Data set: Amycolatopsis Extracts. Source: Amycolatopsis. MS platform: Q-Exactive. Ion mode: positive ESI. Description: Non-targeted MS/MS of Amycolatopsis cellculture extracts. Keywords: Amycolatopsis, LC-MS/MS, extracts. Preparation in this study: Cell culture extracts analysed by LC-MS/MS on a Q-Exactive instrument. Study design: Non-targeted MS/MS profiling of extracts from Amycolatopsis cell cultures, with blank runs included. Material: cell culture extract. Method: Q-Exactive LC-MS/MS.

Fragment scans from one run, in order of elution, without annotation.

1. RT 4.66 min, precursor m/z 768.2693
# m/z,intensidade
143.9270,0.030
154.0237,0.036
156.1281,0.031
183.0912,0.046
220.9205,0.035
272.1258,0.033
351.9073,0.035
354.0602,0.037
380.8469,0.036
581.1401,0.056
641.1695,0.331
725.2455,0.173
750.2448,0.224
768.2651,1.000

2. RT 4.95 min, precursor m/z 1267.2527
# m/z,intensidade
493.0938,0.334
539.0969,0.389
553.1121,0.587
556.0935,0.270
557.1055,0.678
569.1096,0.367
570.1121,0.318
571.1210,0.394
573.1016,0.445
574.1066,0.343
575.1160,0.435
599.1178,0.992
615.1142,0.901
616.1174,0.777
617.1260,1.000
633.1253,0.319
634.1315,0.341
635.1354,0.278

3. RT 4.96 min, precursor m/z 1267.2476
# m/z,intensidade
493.0925,0.365
507.1077,0.324
511.1030,0.261
539.0949,0.325
553.1130,0.604
555.0914,0.275
557.1078,0.822
569.1059,0.330
570.1119,0.281
571.1223,0.334
573.1030,0.457
574.1068,0.311
575.1153,0.567
599.1190,0.921
615.1128,0.718
616.1181,0.584
617.1256,1.000
635.1342,0.366

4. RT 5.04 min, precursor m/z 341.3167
# m/z,intensidade
81.0701,0.120
84.0810,0.119
95.0856,0.162
100.0758,0.495
101.0791,0.130
109.1012,0.100
114.0916,0.922
121.1014,0.107
224.2375,0.394
238.2534,0.415
252.2687,0.285
256.2635,0.315
268.2635,0.736
279.2313,0.158
281.2943,0.308
282.2792,0.164
296.2584,0.157
341.3132,1.000

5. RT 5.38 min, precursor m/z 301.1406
# m/z,intensidade
165.9782,0.347
166.9861,0.016
183.9885,0.022
283.2048,0.020
284.1406,0.030
301.1407,1.000

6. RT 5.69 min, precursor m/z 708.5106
# m/z,intensidade
327.0778,0.099
383.1410,0.286
439.2035,0.550
495.2660,1.000
551.3286,0.484
607.3914,0.501
663.4541,0.423

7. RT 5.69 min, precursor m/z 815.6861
# m/z,intensidade
116.0707,0.053
178.1592,0.323
336.3272,0.031
380.3172,0.067
513.4781,0.034
543.4537,0.047
557.4682,0.178
815.6881,1.000

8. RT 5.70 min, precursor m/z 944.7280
# m/z,intensidade
282.2212,0.220
327.0775,0.103
383.1409,0.285
439.2034,0.547
495.2659,1.000
551.3285,0.497
607.3913,0.495
663.4539,0.324

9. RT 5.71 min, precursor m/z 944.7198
# m/z,intensidade
210.1278,0.052
282.2213,0.701
327.0776,0.090
383.1409,0.268
439.2035,0.541
495.2659,1.000
551.3286,0.535
607.3913,0.549
663.4540,0.378

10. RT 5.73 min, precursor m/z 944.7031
# m/z,intensidade
210.1278,0.061
282.2212,0.588
327.0775,0.082
383.1408,0.220
439.2034,0.512
495.2659,1.000
551.3283,0.573
607.3912,0.580
663.4542,0.420

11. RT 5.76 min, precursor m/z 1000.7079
# m/z,intensidade
117.0909,0.072
135.0804,0.519
175.1119,1.000
193.1226,0.226
233.1534,0.343
251.1640,0.408
309.1830,0.110
337.2559,0.306
338.2571,0.180

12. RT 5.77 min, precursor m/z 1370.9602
# m/z,intensidade
383.1407,0.148
439.2034,0.448
495.2658,1.000
551.3286,0.548
607.3912,0.507
663.4540,0.799
708.5115,0.080

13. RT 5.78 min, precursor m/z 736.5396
# m/z,intensidade
133.0859,0.046
155.1378,0.065
255.2327,0.055
269.2495,0.044
283.2644,0.062
309.2784,0.240
321.9688,0.047
383.1432,0.047
439.2022,0.102
495.2647,0.089
520.4360,1.000
521.4379,0.279
551.3318,0.150
607.3928,0.086

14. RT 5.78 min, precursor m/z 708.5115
# m/z,intensidade
327.0777,0.081
383.1408,0.253
439.2034,0.516
495.2659,1.000
551.3286,0.524
607.3913,0.567
663.4540,0.499

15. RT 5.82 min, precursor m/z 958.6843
# m/z,intensidade
296.2369,1.000
327.0774,0.046
383.1406,0.096
439.2036,0.238
495.2660,0.462
551.3286,0.260
607.3912,0.265
663.4544,0.194

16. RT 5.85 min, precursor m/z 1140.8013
# m/z,intensidade
85.1014,0.105
149.0232,0.056
155.1431,1.000
383.1418,0.045
439.2030,0.145
495.2657,0.259
551.3248,0.120
607.3929,0.121
663.4539,0.152

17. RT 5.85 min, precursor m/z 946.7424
# m/z,intensidade
284.2944,0.131
327.0777,0.096
383.1409,0.280
439.2035,0.523
495.2658,1.000
551.3287,0.483
607.3914,0.454
663.4542,0.312

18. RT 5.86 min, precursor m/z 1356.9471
# m/z,intensidade
383.1398,0.146
439.2036,0.456
495.2663,1.000
551.3293,0.481
553.4834,0.673
607.3916,0.455
663.4547,0.750

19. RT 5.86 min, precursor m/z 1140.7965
# m/z,intensidade
85.0650,0.055
85.1014,0.045
155.1432,1.000
439.2035,0.125
495.2657,0.284
551.3295,0.126
607.3915,0.111
663.4557,0.199

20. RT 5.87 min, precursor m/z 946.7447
# m/z,intensidade
284.2945,0.049
327.0780,0.105
383.1413,0.286
439.2036,0.552
495.2661,1.000
551.3289,0.486
607.3914,0.470
663.4545,0.292

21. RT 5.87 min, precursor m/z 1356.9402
# m/z,intensidade
95.0857,0.075
383.1411,0.171
439.2041,0.478
495.2655,1.000
551.3270,0.449
553.4827,0.750
607.3916,0.511
663.4542,0.776
694.4975,0.061

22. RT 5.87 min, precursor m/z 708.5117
# m/z,intensidade
327.0776,0.084
383.1408,0.253
439.2034,0.506
495.2659,1.000
551.3286,0.522
607.3912,0.557
663.4539,0.479

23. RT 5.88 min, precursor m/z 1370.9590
# m/z,intensidade
383.1408,0.152
439.2034,0.452
495.2659,1.000
551.3285,0.562
607.3913,0.505
663.4540,0.788
708.5118,0.084

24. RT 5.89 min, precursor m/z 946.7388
# m/z,intensidade
89.0598,0.131
133.0860,0.066
327.0777,0.091
383.1409,0.277
439.2036,0.532
495.2661,1.000
551.3288,0.524
607.3915,0.534
663.4545,0.349

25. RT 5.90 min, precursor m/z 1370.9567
# m/z,intensidade
383.1412,0.139
439.2037,0.419
495.2661,1.000
551.3288,0.570
607.3916,0.554
663.4544,0.854
708.5117,0.089

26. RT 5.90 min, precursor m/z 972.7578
# m/z,intensidade
327.0779,0.103
383.1411,0.284
439.2039,0.532
495.2661,1.000
551.3291,0.517
607.3917,0.485
663.4550,0.359

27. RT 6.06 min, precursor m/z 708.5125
# m/z,intensidade
327.0786,0.077
383.1411,0.261
439.2036,0.533
495.2659,1.000
551.3290,0.529
607.3915,0.561
663.4537,0.493

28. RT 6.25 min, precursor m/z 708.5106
# m/z,intensidade
89.0597,0.044
133.0859,0.045
327.0783,0.100
383.1427,0.254
439.2030,0.505
495.2660,1.000
551.3282,0.609
607.3912,0.670
663.4542,0.608

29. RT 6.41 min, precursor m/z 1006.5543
# m/z,intensidade
147.1167,0.191
270.0604,0.034
547.1841,0.057
603.2426,0.048
612.2250,0.036
631.2391,0.181
687.3024,0.328
727.7004,0.038
763.3286,0.041
772.3913,0.057
818.3954,0.119
819.3947,0.154
875.4539,0.172
1006.5523,1.000

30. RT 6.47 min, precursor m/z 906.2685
# m/z,intensidade
91.0575,0.705
117.0909,0.063
149.0450,0.183
167.0554,0.502
221.0853,0.328
225.0432,0.464
239.0953,0.777
281.0515,0.110
283.0311,0.113
285.0097,0.441
299.0615,1.000
342.9966,0.113
344.9780,0.137
355.0700,0.979
359.0284,0.948
418.9969,0.179
429.0888,0.621
447.3467,0.063

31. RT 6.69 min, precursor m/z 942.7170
# m/z,intensidade
135.1044,0.072
136.1122,0.070
163.1358,0.436
206.1905,0.492
304.1667,1.000
376.2254,0.176
567.4994,0.086
870.6592,0.270
942.7119,0.084

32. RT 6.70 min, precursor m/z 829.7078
# m/z,intensidade
80.9158,0.029
178.1590,0.261
309.2774,0.256
310.2814,0.128
368.4066,0.040
380.3156,0.057
543.6920,0.036
557.4708,0.133
571.4788,0.051
829.7059,1.000

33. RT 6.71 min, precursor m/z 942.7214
# m/z,intensidade
135.1039,0.081
136.1111,0.063
162.1279,0.040
163.1357,0.450
206.1904,0.475
304.1668,1.000
376.2260,0.211
567.4972,0.042
870.6536,0.281
942.7095,0.086

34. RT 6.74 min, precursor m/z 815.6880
# m/z,intensidade
85.1011,0.031
178.1594,0.366
211.8004,0.038
248.9624,0.036
330.1152,0.041
487.5020,0.045
498.1317,0.046
557.4720,0.287
741.0943,0.040
815.6899,1.000

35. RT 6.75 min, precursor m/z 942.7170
# m/z,intensidade
135.1044,0.062
162.1277,0.061
163.1355,0.389
206.1903,0.460
304.1667,1.000
376.2260,0.184
567.4979,0.071
870.6588,0.289
942.7164,0.086

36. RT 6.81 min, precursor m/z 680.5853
# m/z,intensidade
89.0599,1.000
133.0860,0.802
177.1122,0.207
263.1645,0.434
291.1589,0.061
309.1689,0.207
327.2016,0.669
383.1416,0.255
439.2035,0.549
469.4025,0.057
477.3969,0.072
495.2660,0.956
551.3276,0.548
561.4550,0.474
606.4368,0.053
607.3946,0.548
617.5178,0.605
663.4605,0.337

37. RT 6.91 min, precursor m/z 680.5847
# m/z,intensidade
137.0963,0.102
165.0913,0.104
207.1022,0.281
225.1120,0.058
235.0967,0.130
245.1538,0.236
253.1070,0.149
263.1640,0.527
273.1487,0.111
291.1583,0.384
309.1693,1.000
365.2338,0.166
383.1406,0.169
439.2037,0.393
495.2661,0.505
551.3314,0.298
607.3942,0.199
663.4523,0.209

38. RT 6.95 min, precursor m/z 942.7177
# m/z,intensidade
135.1044,0.088
136.1125,0.068
163.1358,0.435
178.1589,0.062
206.1906,0.497
208.2066,0.067
304.1667,1.000
376.2256,0.221
567.4983,0.100
870.6571,0.312
942.7120,0.101

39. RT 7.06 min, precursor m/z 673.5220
# m/z,intensidade
177.0884,1.000
193.1197,0.682
209.1508,0.077
265.1771,0.305
337.2344,0.507
409.2926,0.054
425.3238,0.123
497.3808,0.190

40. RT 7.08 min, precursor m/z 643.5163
# m/z,intensidade
177.0884,1.000
193.1197,0.885
209.1508,0.083
263.2367,0.043
297.2242,0.147
309.2780,0.057
337.2343,0.468
353.2664,0.052
497.3814,0.352
643.5165,0.078

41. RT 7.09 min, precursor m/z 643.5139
# m/z,intensidade
95.0857,0.049
177.0884,1.000
179.1040,0.040
193.1197,0.941
209.1512,0.071
263.2372,0.051
265.1775,0.042
297.2242,0.185
309.2780,0.095
337.2345,0.525
353.2658,0.054
409.2916,0.046
497.3808,0.372
643.5159,0.081

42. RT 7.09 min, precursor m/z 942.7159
# m/z,intensidade
135.1044,0.061
136.1125,0.045
162.1277,0.063
163.1358,0.442
178.1596,0.050
206.1905,0.483
208.2064,0.064
304.1667,1.000
306.1819,0.054
376.2249,0.243
567.4999,0.097
870.6612,0.273
942.7120,0.111

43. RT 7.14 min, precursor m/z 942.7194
# m/z,intensidade
135.1042,0.092
136.1121,0.064
163.1358,0.419
206.1906,0.439
208.2066,0.052
278.2483,0.052
304.1668,1.000
306.1826,0.050
376.2255,0.234
567.4983,0.083
870.6578,0.391
942.7177,0.117

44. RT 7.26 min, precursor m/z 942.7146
# m/z,intensidade
135.1041,0.086
136.1120,0.072
163.1358,0.446
206.1904,0.488
208.2062,0.052
304.1667,1.000
376.2247,0.203
567.4999,0.069
870.6603,0.325
942.7137,0.083

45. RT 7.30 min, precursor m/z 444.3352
# m/z,intensidade
157.0766,0.048
169.0762,0.655
182.0839,0.117
337.2637,1.000
399.3665,0.051

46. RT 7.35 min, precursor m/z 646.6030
# m/z,intensidade
89.0597,0.061
255.2325,0.064
283.2629,0.845
297.2783,0.557
311.2942,1.000

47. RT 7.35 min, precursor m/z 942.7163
# m/z,intensidade
135.1044,0.061
163.1358,0.409
180.1753,0.047
195.1259,0.051
206.1905,0.414
304.1667,1.000
376.2260,0.186
567.5012,0.045
870.6580,0.369
942.7109,0.084

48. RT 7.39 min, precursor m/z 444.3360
# m/z,intensidade
169.0762,0.525
182.0840,0.107
337.2636,1.000

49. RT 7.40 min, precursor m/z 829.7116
# m/z,intensidade
97.1017,0.014
116.0709,0.076
123.1174,0.014
178.1593,0.327
293.1359,0.043
366.3044,0.016
380.3164,0.132
394.3328,0.014
557.4647,0.140
571.4810,0.074
829.7068,1.000

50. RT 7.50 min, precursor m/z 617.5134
# m/z,intensidade
207.1017,0.018
233.1540,0.073
249.1486,0.020
283.2639,0.036
284.2674,0.025
291.1590,0.022
309.1693,0.079
311.2937,0.126
312.2974,0.156
561.4517,0.398
617.5135,1.000

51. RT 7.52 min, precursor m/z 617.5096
# m/z,intensidade
207.1020,0.018
233.1538,0.068
249.1478,0.025
283.2626,0.037
284.2668,0.024
291.1594,0.019
309.1691,0.076
311.2939,0.112
312.2969,0.129
561.4517,0.439
617.5139,1.000

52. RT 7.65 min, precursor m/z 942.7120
# m/z,intensidade
135.1038,0.066
136.1118,0.073
162.1275,0.045
163.1357,0.420
206.1906,0.404
208.2058,0.048
304.1666,1.000
306.1825,0.049
376.2252,0.210
567.4976,0.055
870.6561,0.287
942.7206,0.087

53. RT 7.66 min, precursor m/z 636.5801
# m/z,intensidade
83.0858,0.046
95.0859,0.041
149.0965,0.056
163.1124,0.044
191.1067,0.161
247.1699,0.048
275.1635,0.070
281.2476,0.083
283.2628,1.000
309.2784,0.833
311.2948,0.118
517.4613,0.396
519.4420,0.205

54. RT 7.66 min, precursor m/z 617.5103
# m/z,intensidade
207.1009,0.017
233.1541,0.058
283.2633,0.036
284.2659,0.037
291.1602,0.019
309.1678,0.077
311.2936,0.159
312.2968,0.228
515.4494,0.016
561.4522,0.322
617.5138,1.000

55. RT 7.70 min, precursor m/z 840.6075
# m/z,intensidade
178.1591,0.048
204.1749,0.278
222.1853,0.048
302.1511,1.000
840.6110,0.182

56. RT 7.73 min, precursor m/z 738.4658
# m/z,intensidade
124.9377,0.051
167.9798,0.327
182.9798,0.023
185.9901,0.037
226.0218,0.084
289.1761,0.033
303.1902,0.430
317.2066,0.030
415.2225,0.059
417.2008,0.026
437.2049,0.118
480.2465,0.143
695.4257,0.025
738.4662,1.000

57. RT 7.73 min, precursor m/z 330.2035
# m/z,intensidade
83.0606,0.075
124.0870,0.695
125.0710,0.046
148.0869,0.116
165.1136,0.652
166.0976,0.171
207.1242,1.000
230.1399,0.066

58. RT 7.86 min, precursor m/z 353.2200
# m/z,intensidade
124.0870,0.160
148.0871,0.153
230.1402,1.000

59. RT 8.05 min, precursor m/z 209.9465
# m/z,intensidade
87.0442,0.232
93.8602,0.134
151.0390,0.204
157.0849,0.143
175.0976,0.183
186.9650,0.502
192.1010,1.000
